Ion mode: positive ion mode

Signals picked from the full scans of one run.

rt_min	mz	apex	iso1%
6.40	709.260	2.3e1	-
6.41	547.290	8.2e1	-
6.41	255.213	4.6e1	-
6.42	600.335	2.5e1	-
6.43	186.958	3.8e1	-
6.46	166.088	7.6e1	-
6.47	419.095	8.8e1	33
6.47	729.209	8.3e1	64
6.47	321.182	5.0e1	-
6.48	677.273	2.6e1	-
6.49	343.162	5.2e1	-
6.52	257.127	3.0e1	-
6.55	805.345	2.1e1	-
6.55	699.191	2.2e1	54
6.56	796.270	2.4e1	-
6.57	515.155	7.9e1	35
6.58	801.226	7.5e1	44
6.58	191.146	4.1e1	-
6.59	141.961	3.9e1	-
6.60	315.231	3.7e1	-
6.60	191.140	2.2e1	-
6.62	549.299	5.6e1	-
6.63	567.314	2.9e1	-
6.65	186.956	3.9e1	-
6.69	141.959	4.1e1	-
6.70	186.963	2.9e1	-
6.71	128.954	6.1e1	-
6.73	141.962	4.2e1	-
6.75	128.951	5.1e1	-
6.76	515.154	8.8e1	30
6.76	596.208	2.2e1	-
6.82	130.967	6.0e1	-
6.82	141.959	3.4e1	-
6.84	166.085	2.5e1	-
6.85	186.959	4.1e1	-
6.89	111.983	2.2e1	-
6.90	128.950	4.1e1	-
6.91	141.962	3.7e1	-
6.96	128.953	5.2e1	-
6.97	291.197	2.3e1	-
